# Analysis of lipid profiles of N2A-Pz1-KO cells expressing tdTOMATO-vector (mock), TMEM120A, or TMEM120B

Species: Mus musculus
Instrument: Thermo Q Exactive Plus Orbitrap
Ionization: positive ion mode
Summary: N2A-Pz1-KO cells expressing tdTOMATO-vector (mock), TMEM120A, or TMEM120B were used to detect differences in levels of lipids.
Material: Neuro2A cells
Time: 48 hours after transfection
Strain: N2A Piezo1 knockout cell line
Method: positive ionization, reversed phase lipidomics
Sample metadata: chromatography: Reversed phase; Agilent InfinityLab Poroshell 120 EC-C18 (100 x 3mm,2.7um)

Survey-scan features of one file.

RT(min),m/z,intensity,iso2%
9.49,527.434,5.2e5,-
9.49,588.344,3.9e5,-
9.49,663.522,2.4e5,-
9.49,385.292,2.3e5,-
9.49,464.430,2.2e5,-
9.49,485.503,2.0e5,-
9.49,300.261,1.8e5,-
9.50,576.417,8.1e5,-
9.50,548.295,7.9e5,-
9.50,350.326,6.6e5,-
9.50,562.401,6.0e5,-
9.50,476.300,5.4e5,-
9.50,724.475,4.7e5,-
9.50,556.323,4.6e5,-
9.50,608.391,3.9e5,-
9.50,428.337,3.4e5,-
9.50,594.375,2.8e5,-
9.50,399.235,2.7e5,-
9.50,278.247,1.9e5,-
9.52,353.174,1.8e6,-
9.52,548.351,1.0e6,-
9.52,353.264,3.3e5,-
9.52,474.395,2.9e5,-
9.52,649.506,2.4e5,-
9.52,739.402,2.1e5,-
9.52,540.329,2.1e5,-
9.52,576.329,2.1e5,-
9.52,521.331,1.9e5,-
9.53,400.378,1.2e6,-
9.53,496.359,9.2e5,-
9.53,440.279,8.6e5,-
9.53,476.275,4.3e5,-
9.53,231.138,4.1e5,-
9.53,361.234,3.0e5,-
9.53,756.465,2.5e5,-
9.53,622.482,1.9e5,-
9.54,398.232,9.2e5,-
9.54,352.261,6.0e5,-
9.54,997.622,5.8e5,-
9.54,423.286,3.7e5,-
9.54,344.352,3.1e5,-
9.54,470.383,2.5e5,-
9.56,975.639,7.6e5,-
9.56,634.407,4.7e5,-
9.56,316.284,4.0e5,-
9.56,549.354,3.6e5,-
9.56,368.315,2.5e5,-
9.56,363.289,2.3e5,-
9.56,383.140,2.1e5,-
9.56,1005.614,2.1e5,-
9.56,269.226,2.0e5,-
9.56,391.130,2.0e5,-
9.57,287.236,5.3e5,-
9.57,354.177,5.2e5,-
9.57,480.326,5.1e5,-
9.57,1007.608,5.1e5,-
9.57,609.339,5.0e5,-
9.57,306.300,4.7e5,-
9.57,534.355,4.4e5,-
9.57,441.282,3.0e5,-
9.57,344.315,2.7e5,-
9.57,622.407,2.4e5,-
9.57,650.402,2.3e5,-
9.57,933.593,2.0e5,-
9.57,678.433,2.0e5,-
9.58,526.430,1.8e6,-
9.58,666.433,1.4e6,-
9.58,384.310,4.3e5,-
9.58,341.266,4.0e5,-
9.58,688.415,3.9e5,-
9.58,494.360,3.5e5,-
9.58,267.231,3.4e5,-
9.58,456.331,2.8e5,-
9.58,480.284,2.6e5,-
9.58,544.838,2.2e5,-
9.58,242.247,1.9e5,-
9.60,513.319,6.6e5,-
9.60,483.408,6.1e5,-
9.60,627.350,6.0e5,-
9.60,289.273,5.9e5,-
9.60,319.284,5.8e5,-
9.60,523.335,5.4e5,-
9.60,804.603,4.0e5,-
9.60,372.207,3.4e5,-
9.60,406.388,3.4e5,-
9.60,848.629,3.1e5,-
9.60,1024.730,3.0e5,-
9.60,235.205,2.3e5,-
9.60,504.327,2.2e5,-
9.60,504.288,1.9e5,-
9.61,336.310,1.2e6,-
9.61,1050.746,1.2e6,22
9.61,1025.655,7.3e5,22
9.61,636.295,3.4e5,-
9.61,805.010,3.2e5,-
9.61,544.315,2.6e5,-
9.61,522.736,2.0e5,-
9.61,1071.636,1.9e5,-
9.62,528.392,1.5e6,-
9.62,668.449,7.8e5,-
9.62,580.407,6.2e5,-
9.62,281.247,4.4e5,-
9.62,626.339,4.3e5,-
9.62,609.459,3.8e5,-
9.62,1047.637,3.7e5,-
9.62,623.475,3.5e5,-
9.62,420.404,2.7e5,-
9.62,320.243,2.1e5,-
9.62,1073.730,2.1e5,-
9.64,560.311,1.4e6,-
9.64,760.577,7.3e5,-
9.64,363.171,5.6e5,-
9.64,451.280,4.4e5,-
9.64,505.347,3.4e5,-
9.64,521.976,2.3e5,-
9.64,549.816,2.1e5,-
9.65,464.292,1.4e6,-
9.65,552.329,8.4e5,-
9.65,352.320,4.5e5,-
9.65,698.459,3.5e5,-
9.65,636.422,2.9e5,-
9.65,805.512,2.7e5,-
9.65,629.314,2.7e5,-
9.65,408.229,2.4e5,-
9.67,285.242,9.9e5,-
9.67,522.318,4.6e5,-
9.67,681.360,4.5e5,-
9.67,320.279,4.3e5,-
9.67,325.234,4.0e5,-
9.67,495.308,3.6e5,-
9.67,1072.728,2.9e5,-
9.67,444.404,2.1e5,-
9.67,750.490,2.0e5,-
9.67,258.242,1.9e5,-
9.68,522.376,1.7e6,-
9.68,450.276,1.6e6,-
9.68,492.308,1.2e6,-
9.68,303.252,9.5e5,-
9.68,561.315,4.9e5,-
9.68,673.528,3.2e5,-
9.68,522.396,2.9e5,-
9.68,735.407,2.5e5,-
9.68,699.370,2.3e5,-
9.68,691.313,2.2e5,-
9.71,292.284,1.0e6,-
9.71,716.551,8.7e5,-
9.71,464.358,2.8e5,-
9.72,522.383,5.2e5,-
9.72,638.402,4.9e5,-
9.72,486.345,2.2e5,-
9.73,275.258,1.5e6,-
9.73,983.609,1.2e6,-
9.73,771.484,4.0e5,-
9.73,254.247,3.1e5,-
9.73,385.153,2.1e5,-
9.73,1008.699,1.9e5,-
9.73,504.330,1.9e5,-
9.75,981.591,1.0e6,-
9.75,640.418,7.3e5,-
9.75,1005.590,3.6e5,-
9.75,493.312,3.5e5,-
9.75,340.284,2.3e5,-
9.75,286.274,2.1e5,-
9.75,918.582,1.9e5,-
9.76,439.281,5.7e5,-
9.76,297.239,4.9e5,-
9.76,412.305,2.8e5,-
9.76,320.315,2.6e5,-
9.76,534.227,2.2e5,-
9.78,456.308,6.8e5,-
9.78,508.303,5.6e5,-
9.78,581.428,4.9e5,-
9.78,692.449,4.9e5,-
9.78,1003.572,2.5e5,-
9.78,714.431,2.4e5,-
9.79,315.174,1.4e6,-
9.79,770.480,1.1e6,-
9.79,1003.707,1.1e6,14
9.79,672.525,9.5e5,-
9.79,587.355,8.0e5,-
9.79,594.352,4.1e5,-
9.79,518.264,3.3e5,-
9.79,717.554,3.1e5,-
9.79,463.300,2.0e5,-
9.79,689.491,1.9e5,-
9.80,650.438,1.1e6,-
9.80,694.465,1.0e6,-
9.80,480.327,9.1e5,-
9.80,482.344,3.2e5,-
9.80,660.422,2.2e5,-
9.82,438.378,1.7e6,-
9.82,421.271,1.7e6,-
9.82,346.258,8.9e5,-
9.82,629.502,3.9e5,-
9.82,567.413,3.5e5,-
9.82,308.258,2.1e5,-
9.83,554.323,1.0e6,-
9.83,961.660,4.6e5,-
9.83,662.438,2.9e5,-
9.83,963.712,2.3e5,-
9.84,512.334,4.8e5,-
9.84,983.642,4.4e5,-
9.84,651.442,4.3e5,-
9.84,532.338,3.6e5,-
9.84,520.316,2.7e5,-
9.84,508.356,1.9e5,-
9.86,654.433,1.9e6,8
9.86,676.415,3.1e5,-
9.86,395.356,2.6e5,-
9.86,242.247,2.0e5,-
9.86,525.276,1.9e5,-
9.87,628.499,1.1e6,-
9.87,269.099,9.8e5,-
9.87,573.536,3.3e5,-
9.87,645.465,1.9e5,-
9.89,695.468,4.2e5,-
9.90,438.298,1.6e6,-
9.90,394.352,1.1e6,-
9.90,237.221,8.7e5,-
9.90,363.310,3.8e5,-
9.90,554.175,3.2e5,-
9.90,311.258,3.1e5,-
9.90,310.243,3.0e5,-
9.90,358.310,2.8e5,-
9.90,550.376,2.7e5,-
9.90,716.447,2.5e5,-
9.90,464.431,2.3e5,-
9.90,623.452,2.0e5,-
9.91,552.306,9.3e5,-
9.91,385.292,8.0e5,-
9.91,287.258,6.7e5,-
9.91,332.315,5.4e5,-
9.91,219.210,3.4e5,-
9.91,1009.624,2.9e5,-
9.91,985.624,2.1e5,-
9.93,377.326,1.9e5,-
9.94,374.362,6.8e5,-
9.94,380.337,4.9e5,-
9.94,862.645,2.0e5,-
9.96,309.240,1.5e6,-
9.96,506.360,4.2e5,-
9.97,584.473,1.2e6,8
9.97,329.268,9.0e5,-
9.97,351.250,8.9e5,-
9.97,346.295,7.5e5,-
9.97,462.295,7.3e5,-
9.97,401.373,3.6e5,-
9.98,514.350,5.9e5,-
9.98,601.439,1.8e5,-
10.01,668.449,4.2e5,-
10.01,674.438,2.6e5,-
10.01,818.619,2.3e5,-
10.02,676.454,4.9e5,-
10.02,303.248,2.4e5,-
10.02,340.393,2.0e5,-
10.02,562.410,1.9e5,-
10.04,536.371,1.8e6,-
10.04,350.326,6.9e5,-
10.04,325.321,5.0e5,-
10.04,263.237,4.0e5,-
10.04,454.389,3.8e5,-
10.04,558.353,3.1e5,-
10.04,420.404,2.4e5,-
10.04,259.205,2.0e5,-
10.04,428.198,1.9e5,-
10.05,411.172,6.4e5,-
10.05,604.394,4.1e5,-
10.05,652.455,3.1e5,-
10.05,492.331,2.4e5,-
10.07,582.413,1.8e6,-
10.07,540.447,1.3e6,6
10.07,302.245,1.3e6,-
10.07,420.332,3.6e5,-
10.07,333.300,2.5e5,-
10.07,557.413,1.9e5,-
10.08,498.277,5.1e5,-
10.08,279.232,4.7e5,-
10.09,297.278,9.2e5,-
10.09,774.593,3.3e5,-
10.09,337.271,2.8e5,-
10.09,535.400,1.9e5,-
10.11,512.292,5.9e5,-
10.11,339.250,2.6e5,-
10.12,550.288,3.6e5,-
10.12,681.360,3.0e5,-
10.12,317.268,2.1e5,-
10.12,412.175,2.0e5,-
10.14,427.303,9.6e5,-
10.14,405.321,4.5e5,-
10.14,699.371,2.0e5,-
10.15,730.567,4.6e5,-
10.15,464.313,3.8e5,-
10.15,356.352,3.2e5,-
10.15,277.213,3.2e5,-
10.15,488.311,1.9e5,-
10.17,466.329,1.8e6,-
10.17,496.421,1.3e6,-
10.17,255.232,8.8e5,-
10.17,300.289,6.7e5,-
10.17,596.356,3.5e5,-
10.17,626.439,1.9e5,-
10.18,272.258,6.9e5,-
10.18,710.394,4.7e5,-
10.18,668.347,3.3e5,-
10.19,425.302,1.2e6,-
10.19,697.362,4.9e5,-
10.19,420.310,4.2e5,-
10.19,697.338,3.3e5,-
10.19,425.266,3.2e5,-
10.19,337.273,2.9e5,-
10.19,675.261,2.8e5,-
10.19,319.263,2.5e5,-
10.21,680.449,7.9e5,-
10.22,401.266,1.3e6,-
10.22,682.465,8.2e5,-
10.22,309.276,2.2e5,-
10.24,311.255,3.8e5,-
10.24,406.352,2.4e5,-
10.24,737.423,1.9e5,-
10.25,396.310,1.6e6,-
10.25,289.273,4.5e5,-
10.25,427.389,3.4e5,-
10.25,636.423,1.9e5,-
10.26,379.284,5.6e5,-
10.26,372.310,5.5e5,-
10.26,686.541,5.5e5,-
10.26,306.300,3.2e5,-
10.26,411.308,2.9e5,-
10.26,799.515,2.2e5,-
10.28,452.394,1.2e6,-
10.28,556.339,8.1e5,-
10.28,496.376,6.6e5,-
10.28,377.266,4.8e5,-
10.28,554.344,3.3e5,-
10.28,257.190,3.0e5,-
10.28,566.345,2.3e5,-
10.28,466.425,2.0e5,-
10.29,287.237,6.9e5,-
10.29,562.327,3.8e5,-
10.29,636.459,3.5e5,-
10.29,640.454,3.1e5,-
10.29,355.284,2.7e5,-
10.29,307.227,2.4e5,-
10.31,631.330,2.7e5,-
10.31,269.226,2.3e5,-
10.32,798.512,3.9e5,-
10.32,524.354,3.5e5,-
10.32,330.300,3.4e5,-
10.32,662.402,3.1e5,-
10.32,628.355,2.9e5,-
10.33,642.514,7.3e5,-
10.33,408.332,2.0e5,-
10.33,347.294,1.8e5,-
10.35,574.386,3.9e5,-
10.35,295.263,2.9e5,-
10.35,357.383,2.4e5,-
10.36,278.245,1.1e6,-
10.36,371.399,1.9e5,-
10.37,706.465,2.7e5,-
10.37,400.378,2.2e5,-
10.37,583.385,2.2e5,-
10.37,301.321,2.0e5,-
10.39,650.439,4.1e5,-
10.39,305.247,3.2e5,-
10.39,662.438,2.1e5,-
10.40,408.368,7.9e5,-
10.40,695.468,2.7e5,-
10.40,326.305,2.4e5,-
10.40,704.447,2.0e5,-
10.40,805.286,1.8e5,-
10.42,708.481,5.3e5,-
10.42,580.360,4.9e5,-
10.42,271.205,4.8e5,-
10.42,720.481,2.0e5,-
10.43,718.462,1.3e6,7
10.43,598.488,8.2e5,-
10.43,344.261,4.2e5,-
10.43,367.320,2.6e5,-
10.43,665.457,2.6e5,-
10.44,422.326,3.6e5,-
10.44,520.340,2.9e5,-
10.46,709.484,2.1e5,-
10.47,664.454,6.1e5,-
10.47,321.242,2.6e5,-
10.49,554.321,3.4e5,-
10.49,747.533,1.8e5,-
10.50,427.303,1.3e6,-
10.50,422.347,7.7e5,-
10.50,405.321,5.0e5,-
10.50,526.288,2.9e5,-
10.50,435.347,2.3e5,-
10.50,427.282,2.1e5,-
10.51,487.360,1.1e6,-
10.51,554.462,8.0e5,-
10.51,465.378,4.1e5,-
10.51,482.405,3.9e5,-
10.51,332.316,3.0e5,-
10.51,620.392,3.0e5,-
10.51,621.310,2.5e5,-
10.51,725.520,2.4e5,-
